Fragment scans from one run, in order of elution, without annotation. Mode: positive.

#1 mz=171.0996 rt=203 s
79.053 9
81.065 10
83.043 6
85.058 6
93.028 5
93.064 9
97.022 5
97.090 4
99.039 38
101.002 5
101.021 28
107.081 42
109.062 4
111.036 11
113.055 5
119.033 6
125.082 4
128.073 3
133.018 3
135.044 5
135.077 12
153.087 3
171.098 100

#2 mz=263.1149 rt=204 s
231.115 2
261.109 100
263.115 29

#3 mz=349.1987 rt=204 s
99.075 3
114.123 3
127.105 3
139.100 3
157.053 3
171.096 3
191.104 6
197.087 3
198.129 3
209.112 3
223.133 3
229.142 3
244.082 6
247.084 6
249.107 4
249.146 3
277.193 3
284.055 3
293.165 3
293.214 4
329.157 4
337.112 3
339.161 7
347.086 6
347.145 19
347.185 5
347.282 4
349.199 100

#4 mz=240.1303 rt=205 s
105.029 24
117.087 11
123.040 2
163.073 100
164.076 9

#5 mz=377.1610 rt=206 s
149.065 3
178.999 3
197.081 5
206.087 2
258.101 100
259.101 4
260.096 3
267.165 2
295.085 5
296.095 2
375.170 2
375.223 3

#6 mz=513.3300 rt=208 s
240.232 100
241.235 23
242.236 3
259.094 5
261.111 10
274.104 17
275.087 4
359.325 5
511.253 26
513.330 87

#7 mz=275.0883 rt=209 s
85.046 4
99.077 4
105.028 10
135.075 5
142.095 6
149.069 7
151.066 5
157.044 4
167.087 4
169.083 5
174.090 4
175.107 5
188.076 6
198.022 4
207.094 4
213.038 4
219.095 5
219.123 4
221.164 6
230.118 8
233.152 7
237.875 5
241.141 6
250.134 6
252.037 4
256.114 4
259.171 4
275.090 100

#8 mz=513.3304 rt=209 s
120.084 3
123.045 3
139.074 3
233.076 3
240.231 100
241.198 3
241.235 31
242.231 3
259.091 8
261.105 24
262.111 4
267.120 3
267.167 7
273.147 3
274.103 19
275.090 8
320.182 3
338.104 4
341.068 5
359.240 3
404.128 4
413.238 3
457.303 3
501.712 3
510.238 4
511.206 4
511.251 37
513.328 94

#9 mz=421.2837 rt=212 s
81.029 3
93.065 3
120.086 3
125.054 3
149.005 5
149.061 3
149.094 4
198.089 3
221.105 3
225.170 3
227.132 5
240.232 100
241.139 4
241.235 13
258.836 3
260.096 4
262.118 3
263.108 3
265.129 5
285.014 4
314.802 3
317.146 4
336.195 4
377.015 4
394.241 3
403.244 4
419.238 64
421.279 12

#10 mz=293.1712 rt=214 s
83.079 5
93.062 10
111.080 7
121.061 5
123.036 27
123.079 5
124.917 5
126.097 5
137.127 5
143.108 5
151.113 6
155.109 6
163.073 5
165.043 4
177.085 15
178.129 4
191.141 7
205.122 5
219.099 6
235.126 26
252.121 7
274.233 5
275.202 12
277.212 10
278.233 5
287.117 5
291.172 5
293.171 100

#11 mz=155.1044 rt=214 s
81.065 8
95.042 2
95.082 7
97.096 4
99.042 8
99.941 3
101.054 4
109.096 100
113.954 3
119.081 3
127.108 3
131.962 3
137.077 6
137.096 25
139.110 4
140.938 2
155.105 19

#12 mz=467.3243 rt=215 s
107.082 7
123.037 23
147.121 6
149.060 7
153.086 6
160.136 6
173.090 6
183.115 6
207.100 10
207.138 8
217.145 7
219.110 7
227.130 13
228.095 9
233.077 9
240.232 100
241.234 16
249.108 16
261.111 20
297.082 7
306.135 7
338.107 7
360.227 9
464.306 9
465.200 11
465.248 58
465.281 45
467.326 59

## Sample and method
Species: Homo sapiens
Acquired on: maXis
Clinical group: healthy
Material: skin
Data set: DrugMetabolism
Tags: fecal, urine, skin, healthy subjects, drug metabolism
